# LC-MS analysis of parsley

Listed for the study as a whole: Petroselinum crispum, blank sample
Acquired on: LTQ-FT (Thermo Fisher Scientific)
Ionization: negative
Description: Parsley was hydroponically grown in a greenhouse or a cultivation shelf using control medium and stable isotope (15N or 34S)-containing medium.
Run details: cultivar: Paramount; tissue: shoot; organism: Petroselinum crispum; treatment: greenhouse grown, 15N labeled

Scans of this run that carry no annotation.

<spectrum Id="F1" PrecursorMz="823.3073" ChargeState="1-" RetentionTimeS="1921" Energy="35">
<ms2>
<Peak mz="411.197" intensity="100"/>
<Peak mz="455.278" intensity="10"/>
<Peak mz="509.303" intensity="6"/>
<Peak mz="643.449" intensity="8"/>
<Peak mz="655.213" intensity="6"/>
<Peak mz="661.375" intensity="5"/>
<Peak mz="779.433" intensity="7"/>
<Peak mz="805.227" intensity="12"/>
</ms2>
</spectrum>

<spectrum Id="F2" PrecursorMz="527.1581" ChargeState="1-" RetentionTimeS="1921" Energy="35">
<ms2>
<Peak mz="185.099" intensity="10"/>
<Peak mz="203.251" intensity="5"/>
<Peak mz="329.052" intensity="5"/>
<Peak mz="347.021" intensity="5"/>
<Peak mz="365.261" intensity="13"/>
<Peak mz="391.327" intensity="8"/>
<Peak mz="409.209" intensity="77"/>
<Peak mz="467.090" intensity="7"/>
<Peak mz="481.133" intensity="100"/>
<Peak mz="509.189" intensity="9"/>
</ms2>
</spectrum>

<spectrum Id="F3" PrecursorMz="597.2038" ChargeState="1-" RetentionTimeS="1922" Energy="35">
<ms2>
<Peak mz="553.296" intensity="100"/>
</ms2>
</spectrum>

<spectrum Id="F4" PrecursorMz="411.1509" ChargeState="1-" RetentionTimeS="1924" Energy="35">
<ms2>
<Peak mz="128.992" intensity="7"/>
<Peak mz="157.046" intensity="13"/>
<Peak mz="161.047" intensity="12"/>
<Peak mz="175.011" intensity="30"/>
<Peak mz="235.077" intensity="52"/>
<Peak mz="279.165" intensity="25"/>
<Peak mz="293.218" intensity="10"/>
<Peak mz="349.314" intensity="24"/>
<Peak mz="351.214" intensity="44"/>
<Peak mz="365.249" intensity="17"/>
<Peak mz="375.189" intensity="10"/>
<Peak mz="393.220" intensity="100"/>
</ms2>
</spectrum>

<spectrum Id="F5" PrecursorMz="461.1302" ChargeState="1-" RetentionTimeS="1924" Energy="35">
<ms2>
<Peak mz="193.045" intensity="17"/>
<Peak mz="337.106" intensity="65"/>
<Peak mz="355.094" intensity="100"/>
</ms2>
</spectrum>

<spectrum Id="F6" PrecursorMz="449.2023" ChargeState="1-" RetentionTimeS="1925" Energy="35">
<ms2>
<Peak mz="287.122" intensity="5"/>
<Peak mz="317.222" intensity="5"/>
<Peak mz="341.193" intensity="16"/>
<Peak mz="345.203" intensity="16"/>
<Peak mz="385.108" intensity="34"/>
<Peak mz="403.031" intensity="100"/>
<Peak mz="405.062" intensity="6"/>
<Peak mz="431.280" intensity="8"/>
</ms2>
</spectrum>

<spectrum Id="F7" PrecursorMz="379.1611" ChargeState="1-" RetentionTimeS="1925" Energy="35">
<ms2>
<Peak mz="199.182" intensity="7"/>
<Peak mz="217.130" intensity="9"/>
<Peak mz="333.153" intensity="100"/>
<Peak mz="361.194" intensity="13"/>
</ms2>
</spectrum>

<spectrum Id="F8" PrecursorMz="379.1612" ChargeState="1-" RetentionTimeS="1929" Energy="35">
<ms2>
<Peak mz="142.996" intensity="4"/>
<Peak mz="199.160" intensity="8"/>
<Peak mz="217.198" intensity="16"/>
<Peak mz="333.199" intensity="100"/>
<Peak mz="335.316" intensity="6"/>
<Peak mz="361.238" intensity="29"/>
</ms2>
</spectrum>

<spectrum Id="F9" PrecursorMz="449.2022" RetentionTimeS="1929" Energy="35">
<ms2>
<Peak mz="151.934" intensity="7"/>
<Peak mz="153.122" intensity="4"/>
<Peak mz="163.074" intensity="4"/>
<Peak mz="287.133" intensity="5"/>
<Peak mz="316.221" intensity="6"/>
<Peak mz="317.255" intensity="8"/>
<Peak mz="341.138" intensity="15"/>
<Peak mz="345.095" intensity="11"/>
<Peak mz="367.300" intensity="4"/>
<Peak mz="385.047" intensity="32"/>
<Peak mz="403.014" intensity="100"/>
<Peak mz="405.101" intensity="10"/>
<Peak mz="431.273" intensity="5"/>
</ms2>
</spectrum>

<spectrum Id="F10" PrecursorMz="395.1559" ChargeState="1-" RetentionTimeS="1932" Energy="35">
<ms2>
<Peak mz="161.167" intensity="7"/>
<Peak mz="178.963" intensity="5"/>
<Peak mz="233.115" intensity="14"/>
<Peak mz="263.099" intensity="47"/>
<Peak mz="349.264" intensity="100"/>
<Peak mz="377.165" intensity="7"/>
</ms2>
</spectrum>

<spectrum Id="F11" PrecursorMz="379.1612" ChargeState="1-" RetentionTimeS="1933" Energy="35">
<ms2>
<Peak mz="141.136" intensity="5"/>
<Peak mz="181.116" intensity="6"/>
<Peak mz="199.221" intensity="7"/>
<Peak mz="217.110" intensity="41"/>
<Peak mz="231.176" intensity="5"/>
<Peak mz="289.152" intensity="4"/>
<Peak mz="293.123" intensity="5"/>
<Peak mz="297.176" intensity="9"/>
<Peak mz="305.371" intensity="5"/>
<Peak mz="317.262" intensity="6"/>
<Peak mz="331.133" intensity="8"/>
<Peak mz="333.149" intensity="100"/>
<Peak mz="335.347" intensity="18"/>
<Peak mz="336.348" intensity="9"/>
<Peak mz="361.295" intensity="87"/>
</ms2>
</spectrum>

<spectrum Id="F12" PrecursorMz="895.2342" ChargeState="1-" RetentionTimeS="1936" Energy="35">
<ms2>
<Peak mz="345.234" intensity="7"/>
<Peak mz="411.485" intensity="16"/>
<Peak mz="447.294" intensity="100"/>
<Peak mz="461.414" intensity="6"/>
<Peak mz="543.301" intensity="9"/>
<Peak mz="567.109" intensity="5"/>
<Peak mz="643.461" intensity="33"/>
<Peak mz="682.353" intensity="10"/>
<Peak mz="715.300" intensity="11"/>
<Peak mz="717.417" intensity="15"/>
<Peak mz="733.105" intensity="21"/>
<Peak mz="747.147" intensity="10"/>
<Peak mz="762.451" intensity="7"/>
<Peak mz="797.053" intensity="13"/>
<Peak mz="809.251" intensity="4"/>
<Peak mz="833.570" intensity="13"/>
<Peak mz="835.052" intensity="9"/>
</ms2>
</spectrum>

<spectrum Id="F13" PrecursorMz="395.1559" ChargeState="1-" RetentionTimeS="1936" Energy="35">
<ms2>
<Peak mz="161.049" intensity="16"/>
<Peak mz="233.132" intensity="20"/>
<Peak mz="263.231" intensity="75"/>
<Peak mz="349.263" intensity="100"/>
<Peak mz="377.247" intensity="6"/>
</ms2>
</spectrum>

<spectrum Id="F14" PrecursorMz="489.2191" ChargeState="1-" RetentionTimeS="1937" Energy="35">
<ms2>
<Peak mz="401.255" intensity="23"/>
<Peak mz="443.239" intensity="100"/>
<Peak mz="471.185" intensity="15"/>
</ms2>
</spectrum>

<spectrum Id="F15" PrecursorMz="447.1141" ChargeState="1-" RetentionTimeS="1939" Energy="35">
<ms2>
<Peak mz="150.978" intensity="25"/>
<Peak mz="151.996" intensity="81"/>
<Peak mz="153.071" intensity="35"/>
<Peak mz="161.152" intensity="23"/>
<Peak mz="162.949" intensity="49"/>
<Peak mz="164.044" intensity="28"/>
<Peak mz="175.072" intensity="7"/>
<Peak mz="177.051" intensity="30"/>
<Peak mz="178.101" intensity="17"/>
<Peak mz="179.071" intensity="35"/>
<Peak mz="180.065" intensity="13"/>
<Peak mz="193.149" intensity="7"/>
<Peak mz="206.937" intensity="30"/>
<Peak mz="208.047" intensity="23"/>
<Peak mz="219.001" intensity="10"/>
<Peak mz="220.061" intensity="10"/>
<Peak mz="225.021" intensity="7"/>
<Peak mz="238.021" intensity="7"/>
<Peak mz="271.063" intensity="53"/>
<Peak mz="272.047" intensity="51"/>
<Peak mz="297.030" intensity="17"/>
<Peak mz="298.176" intensity="14"/>
<Peak mz="315.059" intensity="82"/>
<Peak mz="316.071" intensity="100"/>
<Peak mz="403.219" intensity="9"/>
<Peak mz="404.253" intensity="27"/>
<Peak mz="429.197" intensity="8"/>
<Peak mz="430.114" intensity="19"/>
</ms2>
</spectrum>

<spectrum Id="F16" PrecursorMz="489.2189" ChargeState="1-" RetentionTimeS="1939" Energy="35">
<ms2>
<Peak mz="401.247" intensity="13"/>
<Peak mz="443.254" intensity="100"/>
<Peak mz="471.213" intensity="6"/>
</ms2>
</spectrum>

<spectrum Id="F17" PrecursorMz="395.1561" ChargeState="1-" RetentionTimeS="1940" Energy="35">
<ms2>
<Peak mz="161.067" intensity="14"/>
<Peak mz="232.992" intensity="11"/>
<Peak mz="263.126" intensity="100"/>
<Peak mz="291.066" intensity="5"/>
<Peak mz="292.993" intensity="13"/>
<Peak mz="348.288" intensity="7"/>
<Peak mz="349.270" intensity="83"/>
<Peak mz="377.255" intensity="10"/>
</ms2>
</spectrum>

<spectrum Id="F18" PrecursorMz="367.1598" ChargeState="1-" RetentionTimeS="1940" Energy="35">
<ms2>
<Peak mz="116.881" intensity="4"/>
<Peak mz="124.947" intensity="13"/>
<Peak mz="142.894" intensity="5"/>
<Peak mz="145.134" intensity="10"/>
<Peak mz="147.037" intensity="4"/>
<Peak mz="155.174" intensity="7"/>
<Peak mz="159.056" intensity="7"/>
<Peak mz="160.801" intensity="5"/>
<Peak mz="170.976" intensity="30"/>
<Peak mz="173.046" intensity="33"/>
<Peak mz="178.965" intensity="17"/>
<Peak mz="183.012" intensity="15"/>
<Peak mz="189.037" intensity="5"/>
<Peak mz="201.087" intensity="12"/>
<Peak mz="219.034" intensity="9"/>
<Peak mz="307.288" intensity="7"/>
<Peak mz="321.002" intensity="7"/>
<Peak mz="337.095" intensity="5"/>
<Peak mz="349.155" intensity="89"/>
<Peak mz="351.106" intensity="100"/>
</ms2>
</spectrum>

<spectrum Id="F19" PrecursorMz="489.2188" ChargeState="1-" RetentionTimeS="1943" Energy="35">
<ms2>
<Peak mz="401.197" intensity="7"/>
<Peak mz="443.196" intensity="100"/>
<Peak mz="471.263" intensity="4"/>
</ms2>
</spectrum>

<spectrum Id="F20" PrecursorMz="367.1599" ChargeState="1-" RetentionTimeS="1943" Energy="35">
<ms2>
<Peak mz="124.963" intensity="11"/>
<Peak mz="127.080" intensity="12"/>
<Peak mz="140.949" intensity="7"/>
<Peak mz="143.006" intensity="5"/>
<Peak mz="145.035" intensity="18"/>
<Peak mz="146.955" intensity="6"/>
<Peak mz="155.082" intensity="9"/>
<Peak mz="159.045" intensity="11"/>
<Peak mz="170.993" intensity="40"/>
<Peak mz="173.095" intensity="36"/>
<Peak mz="179.012" intensity="16"/>
<Peak mz="183.070" intensity="25"/>
<Peak mz="201.118" intensity="9"/>
<Peak mz="219.043" intensity="14"/>
<Peak mz="235.185" intensity="6"/>
<Peak mz="321.169" intensity="9"/>
<Peak mz="323.067" intensity="8"/>
<Peak mz="349.222" intensity="71"/>
<Peak mz="351.186" intensity="100"/>
</ms2>
</spectrum>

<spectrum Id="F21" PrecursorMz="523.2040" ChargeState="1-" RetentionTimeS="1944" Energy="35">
<ms2>
<Peak mz="174.986" intensity="5"/>
<Peak mz="361.181" intensity="25"/>
<Peak mz="477.126" intensity="100"/>
<Peak mz="479.405" intensity="4"/>
<Peak mz="505.127" intensity="17"/>
</ms2>
</spectrum>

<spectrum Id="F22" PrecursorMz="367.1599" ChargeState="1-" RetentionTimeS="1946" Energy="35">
<ms2>
<Peak mz="125.017" intensity="8"/>
<Peak mz="126.924" intensity="6"/>
<Peak mz="141.016" intensity="5"/>
<Peak mz="144.968" intensity="17"/>
<Peak mz="146.952" intensity="8"/>
<Peak mz="155.051" intensity="7"/>
<Peak mz="170.996" intensity="30"/>
<Peak mz="173.072" intensity="34"/>
<Peak mz="178.942" intensity="13"/>
<Peak mz="182.963" intensity="18"/>
<Peak mz="349.276" intensity="45"/>
<Peak mz="351.119" intensity="100"/>
</ms2>
</spectrum>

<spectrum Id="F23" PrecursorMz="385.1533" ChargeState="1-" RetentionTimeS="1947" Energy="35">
<ms2>
<Peak mz="115.027" intensity="65"/>
<Peak mz="135.084" intensity="21"/>
<Peak mz="139.090" intensity="28"/>
<Peak mz="190.955" intensity="30"/>
<Peak mz="197.109" intensity="55"/>
<Peak mz="203.249" intensity="72"/>
<Peak mz="223.064" intensity="100"/>
<Peak mz="249.198" intensity="33"/>
<Peak mz="252.999" intensity="33"/>
<Peak mz="266.283" intensity="48"/>
<Peak mz="267.074" intensity="43"/>
<Peak mz="327.234" intensity="75"/>
<Peak mz="341.151" intensity="58"/>
<Peak mz="348.017" intensity="42"/>
<Peak mz="349.238" intensity="24"/>
<Peak mz="367.204" intensity="96"/>
</ms2>
</spectrum>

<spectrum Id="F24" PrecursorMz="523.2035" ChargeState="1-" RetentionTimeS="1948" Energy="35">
<ms2>
<Peak mz="361.173" intensity="13"/>
<Peak mz="463.160" intensity="4"/>
<Peak mz="477.206" intensity="100"/>
<Peak mz="505.268" intensity="18"/>
</ms2>
</spectrum>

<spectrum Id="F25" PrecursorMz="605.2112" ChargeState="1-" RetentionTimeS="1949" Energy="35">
<ms2>
<Peak mz="411.199" intensity="8"/>
<Peak mz="551.280" intensity="18"/>
<Peak mz="569.151" intensity="50"/>
<Peak mz="587.192" intensity="100"/>
</ms2>
</spectrum>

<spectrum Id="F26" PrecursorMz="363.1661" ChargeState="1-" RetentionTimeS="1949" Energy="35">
<ms2>
<Peak mz="112.995" intensity="4"/>
<Peak mz="160.909" intensity="11"/>
<Peak mz="201.043" intensity="100"/>
</ms2>
</spectrum>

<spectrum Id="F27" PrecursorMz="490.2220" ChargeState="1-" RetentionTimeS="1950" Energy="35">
<ms2>
<Peak mz="444.348" intensity="100"/>
<Peak mz="472.149" intensity="4"/>
</ms2>
</spectrum>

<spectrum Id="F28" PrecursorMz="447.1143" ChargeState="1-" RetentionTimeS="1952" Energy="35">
<ms2>
<Peak mz="135.068" intensity="6"/>
<Peak mz="151.029" intensity="17"/>
<Peak mz="152.000" intensity="46"/>
<Peak mz="153.017" intensity="11"/>
<Peak mz="161.074" intensity="17"/>
<Peak mz="163.089" intensity="42"/>
<Peak mz="175.037" intensity="4"/>
<Peak mz="177.072" intensity="25"/>
<Peak mz="178.968" intensity="22"/>
<Peak mz="193.143" intensity="7"/>
<Peak mz="204.965" intensity="4"/>
<Peak mz="207.002" intensity="27"/>
<Peak mz="219.071" intensity="9"/>
<Peak mz="237.129" intensity="7"/>
<Peak mz="271.183" intensity="53"/>
<Peak mz="297.122" intensity="16"/>
<Peak mz="315.129" intensity="100"/>
<Peak mz="403.094" intensity="23"/>
<Peak mz="429.246" intensity="22"/>
</ms2>
</spectrum>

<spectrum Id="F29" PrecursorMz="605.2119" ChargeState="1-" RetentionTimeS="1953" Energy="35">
<ms2>
<Peak mz="395.327" intensity="4"/>
<Peak mz="411.263" intensity="10"/>
<Peak mz="507.203" intensity="5"/>
<Peak mz="551.242" intensity="19"/>
<Peak mz="569.197" intensity="44"/>
<Peak mz="587.220" intensity="100"/>
</ms2>
</spectrum>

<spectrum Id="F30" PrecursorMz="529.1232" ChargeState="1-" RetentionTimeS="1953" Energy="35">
<ms2>
<Peak mz="157.007" intensity="9"/>
<Peak mz="181.065" intensity="5"/>
<Peak mz="191.133" intensity="9"/>
<Peak mz="213.135" intensity="9"/>
<Peak mz="218.863" intensity="12"/>
<Peak mz="285.342" intensity="14"/>
<Peak mz="329.322" intensity="5"/>
<Peak mz="337.409" intensity="5"/>
<Peak mz="366.969" intensity="9"/>
<Peak mz="393.405" intensity="7"/>
<Peak mz="406.069" intensity="10"/>
<Peak mz="407.202" intensity="6"/>
<Peak mz="415.101" intensity="4"/>
<Peak mz="433.211" intensity="11"/>
<Peak mz="437.130" intensity="4"/>
<Peak mz="441.178" intensity="8"/>
<Peak mz="443.178" intensity="20"/>
<Peak mz="445.274" intensity="4"/>
<Peak mz="449.044" intensity="12"/>
<Peak mz="466.077" intensity="13"/>
<Peak mz="467.265" intensity="4"/>
<Peak mz="469.249" intensity="20"/>
<Peak mz="483.259" intensity="100"/>
<Peak mz="485.234" intensity="15"/>
<Peak mz="493.212" intensity="20"/>
<Peak mz="511.328" intensity="74"/>
</ms2>
</spectrum>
